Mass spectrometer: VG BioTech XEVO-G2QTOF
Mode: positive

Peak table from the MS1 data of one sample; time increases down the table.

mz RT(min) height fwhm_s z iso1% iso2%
397.217 5.87 4.5e2 1 - - -
1462.582 5.87 4.0e2 2 - - -
1056.496 5.87 3.3e2 1 - - -
1404.594 5.87 4.5e2 3 - - -
919.489 5.88 4.7e2 1 - - -
1120.482 5.88 3.8e2 3 - - -
1414.089 5.88 3.1e2 1 - - -
736.304 5.88 5.9e2 2 - - -
363.123 5.88 5.3e2 1 - - -
1169.947 5.88 4.8e2 1 - - -
983.389 5.88 3.9e2 2 - - -
1412.596 5.88 3.8e2 1 2 151 -
514.311 5.88 3.2e2 3 - - -
1404.123 5.88 3.1e2 1 - - -
1160.934 5.88 3.0e2 1 - - -
1135.434 5.88 7.7e2 1 - - -
955.517 5.88 5.0e2 3 - - -
965.367 5.88 4.0e2 1 - - -
399.154 5.88 3.4e2 1 - - -
955.540 5.88 5.3e2 0 1 57 23
570.247 5.88 5.2e2 1 - - -
937.526 5.88 5.2e2 1 - - -
736.323 5.88 4.4e2 1 - - -
1115.457 5.89 3.8e2 1 - - -
973.561 5.89 4.4e2 4 - - -
973.510 5.89 4.3e2 1 - - -
1174.467 5.89 3.9e2 1 - - -
453.250 5.89 3.7e2 1 - - -
382.144 5.89 7.1e2 1 - - -
1037.467 5.89 5.0e2 2 - - -
383.136 5.89 4.6e2 1 - - -
1413.579 5.89 3.9e2 2 - - -
974.547 5.89 4.1e2 1 - - -
1135.449 5.89 7.4e2 1 - - -
533.214 5.89 5.5e2 1 - - -
623.205 5.89 3.7e2 1 - - -
1170.951 5.89 3.7e2 1 - - -
382.136 5.90 8.1e2 1 - - -
973.526 5.90 5.4e2 1 - - -
571.236 5.90 3.2e2 1 - - -
1153.438 5.90 7.4e2 3 - - -
158.960 5.90 3.3e2 2 - - -
630.289 5.90 5.9e2 2 - - -
735.326 5.90 4.2e2 1 - - -
602.247 5.90 3.8e2 1 - - -
1056.509 5.90 3.6e2 0 1 27 -
284.174 5.90 3.2e2 2 - - -
623.193 5.90 7.1e2 1 1 48 -
471.268 5.91 7.0e2 4 - - -
603.269 5.91 4.0e2 2 1 42 -
1055.468 5.91 4.0e2 2 - - -
471.275 5.91 4.6e2 1 - - -
736.313 5.91 3.4e2 1 1 57 -
382.143 5.91 7.2e2 1 - - -
1153.479 5.91 5.8e2 2 - - -
567.148 5.91 3.0e2 1 - - -
126.101 5.92 6.7e2 1 - - -
415.225 5.92 6.1e2 1 - - -
265.161 5.92 5.0e2 1 - - -
533.216 5.92 3.1e2 1 - - -
630.307 5.92 3.8e2 1 - - -
603.258 5.92 3.6e2 1 - - -
171.095 5.93 6.8e2 1 - - -
1173.457 5.93 4.5e2 1 - - -
415.231 5.93 4.6e2 1 - - -
630.283 5.93 4.5e2 1 - - -
1073.531 5.93 4.1e2 1 - - -
1135.460 5.93 3.8e2 1 - - -
570.245 5.94 3.1e2 2 - - -
1133.474 5.94 4.2e2 1 - - -
537.117 5.94 3.0e2 3 - - -
623.192 5.94 5.6e2 2 - - -
1073.513 5.95 3.4e2 1 - - -
1133.446 5.95 3.6e2 1 - - -
415.225 5.95 3.1e2 1 - - -
1053.469 5.95 4.8e2 1 - - -
603.277 5.95 3.3e2 1 - - -
158.958 5.96 4.8e2 1 - - -
1090.520 5.96 3.9e2 1 - - -
110.019 5.96 3.6e2 1 - - -
487.263 5.96 3.5e2 1 - - -
531.213 5.96 5.2e2 1 - - -
163.037 5.97 3.2e2 2 - - -
602.290 5.98 4.5e2 2 1 34 15
130.966 5.99 3.3e2 2 - - -
602.300 5.99 4.4e2 1 - - -
158.002 6.00 3.9e2 2 - - -
601.300 6.00 6.9e2 1 - - -
568.240 6.01 5.6e2 2 - - -
509.189 6.01 3.1e2 1 - - -
169.981 6.01 3.8e2 1 - - -
299.161 6.02 3.4e2 1 - - -
128.951 6.02 3.3e2 5 - - -
125.098 6.03 6.5e2 1 - - -
486.254 6.03 6.3e2 1 - - -
169.977 6.03 3.6e2 5 - - -
449.229 6.03 3.1e2 1 1 26 -
1006.544 6.03 3.6e2 1 - - -
281.155 6.03 7.4e2 3 - - -
1005.517 6.03 4.2e2 2 - - -
